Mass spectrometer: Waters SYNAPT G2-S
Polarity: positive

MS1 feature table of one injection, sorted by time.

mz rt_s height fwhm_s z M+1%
324.188 764 4.6e2 2 - -
337.094 764 4.1e2 3 - -
136.010 764 7.7e2 2 - -
341.216 764 4.3e2 3 - -
367.229 764 4.2e2 3 - -
279.088 765 3.8e2 2 - -
385.799 765 3.6e2 8 - -
230.100 766 5.9e2 7 - -
341.213 766 5.5e2 3 - -
163.039 767 4.0e2 3 - -
281.148 767 6.4e2 3 - -
278.714 767 4.6e2 2 - -
832.217 767 3.9e2 8 1 84
212.090 768 6.0e2 10 - -
759.205 768 6.4e2 28 - -
324.188 768 5.5e2 10 - -
194.974 768 4.3e2 1 - -
343.264 768 3.8e2 4 - -
760.203 769 5.6e2 22 - -
364.793 772 4.1e2 6 - -
832.212 772 4.6e2 1 - -
337.085 773 3.9e2 5 - -
427.297 774 4.9e2 6 - -
385.799 774 3.8e2 2 - -
341.212 774 5.3e2 2 1 35
219.009 774 4.2e2 3 - -
536.153 775 4.4e2 5 - -
458.462 775 4.9e2 2 - -
279.130 775 6.8e2 3 - -
514.523 775 4.1e2 3 - -
417.058 776 3.8e2 2 - -
611.175 777 3.8e2 1 - -
686.186 778 5.9e2 22 - -
321.755 778 4.7e2 3 - -
343.276 778 4.7e2 1 - -
833.220 778 4.2e2 4 - -
384.255 778 5.2e2 5 - -
278.715 779 4.1e2 3 - -
686.196 780 4.9e2 3 - -
832.222 781 4.5e2 4 - -
611.169 781 4.3e2 2 - -
760.197 781 4.2e2 1 - -
470.339 781 4.6e2 1 - -
136.009 782 5.0e2 2 - -
417.058 782 3.9e2 4 - -
156.959 783 4.8e2 2 - -
427.295 783 5.1e2 10 - -
101.004 783 4.0e2 10 - -
62.989 783 3.6e2 5 - -
610.170 784 7.4e2 4 - -
147.044 784 6.1e2 3 - -
343.275 784 4.3e2 3 - -
760.203 784 6.1e2 6 - -
238.021 785 4.0e2 4 - -
133.029 786 7.3e2 3 - -
173.059 786 3.9e2 7 - -
269.112 786 5.3e2 3 - -
219.010 786 3.7e2 9 - -
132.015 786 4.8e2 4 - -
300.233 786 4.3e2 2 - -
444.047 786 3.8e2 5 - -
251.026 787 6.0e2 2 - -
364.181 787 3.7e2 4 - -
103.020 787 5.5e2 5 - -
81.069 787 5.2e2 4 - -
278.716 787 3.7e2 4 - -
255.131 787 4.5e2 2 - -
759.198 788 5.1e2 6 - -
407.321 788 3.7e2 1 - -
499.045 788 3.7e2 6 - -
833.225 788 4.6e2 1 - -
361.089 788 4.0e2 2 - -
161.048 788 5.9e2 1 - -
324.185 788 4.0e2 1 - -
364.279 788 3.7e2 8 2 47
230.102 788 5.1e2 3 - -
269.109 788 3.8e2 1 - -
611.170 789 3.8e2 3 - -
236.058 789 5.3e2 9 - -
305.294 789 4.1e2 1 - -
178.055 789 3.9e2 7 - -
384.256 791 4.7e2 7 - -
337.089 791 5.2e2 3 - -
341.214 791 5.9e2 4 - -
832.229 791 4.6e2 3 - -
255.132 792 5.2e2 4 - -
832.219 792 4.1e2 7 - -
337.000 792 5.2e2 3 - -
610.175 792 4.7e2 6 1 43
427.301 794 3.9e2 2 - -
236.057 794 6.0e2 3 - -
236.054 795 4.3e2 1 - -
194.973 795 3.7e2 2 - -
136.010 795 6.9e2 4 - -
133.029 795 6.2e2 9 - -
137.005 795 3.7e2 3 - -
251.028 796 8.4e2 2 - -
684.190 796 8.0e2 5 - -
685.188 796 6.3e2 22 - -
147.045 796 4.1e2 1 - -
